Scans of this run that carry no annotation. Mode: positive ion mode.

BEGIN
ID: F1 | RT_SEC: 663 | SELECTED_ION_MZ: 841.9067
mass;intensity
841.9062;100
496.3264;5
467.3053;4
438.2834;3
409.2642;3
525.3456;3
554.3640;3
380.2452;3
583.3883;3
612.4093;3
554.8686;2
525.8483;2
737.4918;2
496.8265;2
438.7865;2
117.0908;2
175.1320;2
389.2484;2
END

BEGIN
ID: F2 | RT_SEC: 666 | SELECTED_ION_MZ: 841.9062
mass;intensity
841.9056;100
525.3474;4
438.2837;4
467.3042;4
409.2630;3
496.3257;3
554.8686;2
583.3900;2
447.2899;2
554.3650;2
641.4303;2
496.8272;2
380.2447;2
175.1318;2
612.4061;2
525.8497;2
795.5375;2
123.0402;2
END

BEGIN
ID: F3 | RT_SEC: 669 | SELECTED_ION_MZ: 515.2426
mass;intensity
123.0409;100
181.0825;67
255.1176;44
137.0560;44
197.0760;41
209.0776;37
237.1066;32
251.1219;31
195.0978;30
253.1032;27
193.0825;25
267.1189;23
513.2586;22
211.0932;22
325.1590;22
221.1148;19
311.1436;18
179.0692;17
END

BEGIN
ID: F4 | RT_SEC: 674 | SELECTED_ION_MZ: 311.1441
mass;intensity
181.0815;100
123.0408;43
183.0617;39
309.1317;26
237.1064;19
311.1463;17
251.1206;16
165.0500;15
125.0216;15
179.0653;14
309.1622;13
121.0599;13
251.0904;12
253.1378;11
138.0595;10
164.0785;10
123.0806;10
195.0972;10
END

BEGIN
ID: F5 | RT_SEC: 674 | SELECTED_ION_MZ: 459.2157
mass;intensity
123.0409;100
255.1180;72
181.0810;70
183.0609;52
197.0768;46
137.0557;44
269.1335;29
179.1036;25
193.0837;24
195.0983;22
253.1385;20
253.1033;19
329.1506;19
251.1238;18
459.2178;17
121.0611;16
267.1131;16
209.0789;16
END

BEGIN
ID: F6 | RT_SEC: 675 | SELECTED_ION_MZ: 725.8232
mass;intensity
725.8232;100
685.4312;8
686.4324;4
123.0408;4
447.2912;3
329.1553;3
137.0569;3
237.1069;3
197.0766;3
496.3248;3
380.2427;3
467.3044;3
181.0819;3
409.2632;3
117.0898;2
255.1208;2
438.2844;2
525.3488;2
END

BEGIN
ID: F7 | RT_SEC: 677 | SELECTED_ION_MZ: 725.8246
mass;intensity
725.8240;100
685.4302;6
123.0414;4
181.0810;4
255.1167;3
438.2832;3
686.4343;3
409.2607;3
467.3024;3
193.0818;3
496.3277;3
447.2865;2
380.2435;2
525.3443;2
197.0756;2
137.0553;2
679.4525;2
209.0775;2
END

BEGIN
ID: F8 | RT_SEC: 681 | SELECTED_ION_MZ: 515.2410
mass;intensity
123.0405;100
181.0832;68
197.0762;56
255.1171;53
137.0555;44
237.1098;41
209.0770;38
177.0896;33
513.2619;31
193.0810;30
256.2652;29
269.1330;28
251.1226;27
195.0969;27
179.0669;27
211.0944;23
267.1170;22
183.0616;22
END

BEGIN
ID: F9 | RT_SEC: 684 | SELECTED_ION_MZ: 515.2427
mass;intensity
123.0401;100
181.0830;63
137.0569;57
197.0767;56
237.1079;53
255.1194;50
195.0995;44
193.0823;34
209.0756;32
253.1388;26
325.1581;25
211.0909;24
271.1143;24
221.1130;22
239.1212;22
223.0928;21
253.1021;21
269.1334;21
END

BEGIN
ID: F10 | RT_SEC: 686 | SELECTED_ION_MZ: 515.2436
mass;intensity
123.0411;100
197.0778;49
237.1084;48
195.0969;39
255.1185;36
181.0820;35
137.0558;34
209.0762;29
193.0827;29
251.1242;23
513.2614;22
223.0929;21
325.1596;19
211.0915;19
253.1009;18
283.2602;18
183.0616;18
177.0868;16
END

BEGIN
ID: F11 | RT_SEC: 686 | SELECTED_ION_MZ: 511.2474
mass;intensity
123.0406;100
209.0786;69
181.0824;67
137.0557;43
267.1172;40
223.0933;39
193.0818;38
237.1073;35
511.2444;32
509.2465;31
255.1178;31
251.1233;29
197.0769;28
179.0651;26
253.1041;26
265.1044;25
195.0979;24
121.0628;24
END

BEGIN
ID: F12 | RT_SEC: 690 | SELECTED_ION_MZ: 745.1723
mass;intensity
745.1722;100
743.4942;5
123.0401;4
743.2418;3
329.1576;3
467.3042;3
385.1812;3
197.0765;3
438.2840;3
255.1183;3
737.4977;3
195.0998;3
137.0540;3
742.9955;3
181.0827;3
237.1088;2
193.0821;2
525.3492;2
END

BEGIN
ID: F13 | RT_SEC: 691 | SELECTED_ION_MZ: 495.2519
mass;intensity
123.0409;100
193.0815;56
137.0565;55
493.2327;52
197.0746;48
235.1274;45
195.0978;34
249.1094;34
209.0774;33
495.2528;33
179.0676;32
251.1261;32
237.1067;32
251.0899;31
121.0622;29
181.0823;29
223.0933;28
163.0728;28
END

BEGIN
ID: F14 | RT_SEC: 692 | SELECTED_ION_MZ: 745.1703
mass;intensity
745.1718;100
743.2443;3
743.4916;3
438.2860;3
329.1553;3
467.3094;2
496.3292;2
525.3478;2
409.2662;2
737.4958;2
385.1809;2
181.0810;2
123.0417;2
137.0568;2
253.1016;2
237.1083;2
197.0773;2
380.2440;2
END

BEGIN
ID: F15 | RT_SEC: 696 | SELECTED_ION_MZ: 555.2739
mass;intensity
123.0407;100
181.0828;86
137.0565;58
237.1086;58
197.0781;56
195.0988;50
552.6313;48
209.0759;47
253.1026;44
555.2706;43
251.1228;42
193.0816;40
255.1173;38
179.0668;36
295.1494;36
235.1292;34
223.0898;33
179.1035;28
END

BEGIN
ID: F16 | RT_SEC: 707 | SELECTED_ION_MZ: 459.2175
mass;intensity
123.0412;100
255.1194;67
197.0775;57
183.0612;51
137.0574;49
181.0842;43
237.1087;34
269.1357;32
329.1555;32
223.0932;29
121.0617;27
457.3451;23
179.0677;21
251.1242;20
195.0970;20
209.0756;20
165.0514;19
457.2384;17
END

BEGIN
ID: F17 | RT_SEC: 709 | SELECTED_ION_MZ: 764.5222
mass;intensity
764.5203;100
496.3297;4
438.2837;4
123.0405;4
211.0935;3
181.0821;3
329.1566;3
255.1201;3
385.1829;3
409.2639;3
438.7827;3
387.1974;3
505.3315;3
197.0754;3
403.1928;2
137.0575;2
209.0764;2
193.0820;2
END

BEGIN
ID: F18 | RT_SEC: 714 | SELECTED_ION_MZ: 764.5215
mass;intensity
764.5201;100
255.1200;3
329.1572;3
195.0983;3
197.0766;3
467.3088;3
403.1897;3
409.2660;3
123.0403;3
438.2829;2
237.1091;2
181.0831;2
137.0581;2
496.3239;2
211.0927;2
209.0748;2
447.2873;2
737.5013;2
END

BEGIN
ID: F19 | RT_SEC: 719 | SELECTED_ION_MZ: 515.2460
mass;intensity
123.0411;100
181.0828;84
197.0784;71
209.0775;61
183.0617;55
195.0982;53
237.1080;48
255.1197;47
137.0568;45
513.2670;38
193.0828;34
121.0613;34
251.1243;30
295.1510;29
267.1175;28
235.1308;27
283.2631;27
269.1360;26
END

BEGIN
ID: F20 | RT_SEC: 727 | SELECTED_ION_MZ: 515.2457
mass;intensity
123.0412;100
181.0827;61
255.1205;54
137.0576;53
237.1095;43
195.0979;36
209.0782;36
513.2614;34
197.0776;34
193.0827;33
267.1198;32
256.2670;30
211.0933;28
251.1235;26
283.1155;25
271.1133;25
165.0526;24
269.1358;23
END

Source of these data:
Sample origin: Mus musculus
Acquired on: maXis
Preparation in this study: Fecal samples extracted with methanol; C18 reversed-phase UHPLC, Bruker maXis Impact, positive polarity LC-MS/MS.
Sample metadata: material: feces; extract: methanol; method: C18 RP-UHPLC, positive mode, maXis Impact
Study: SEED Mouse Fecal
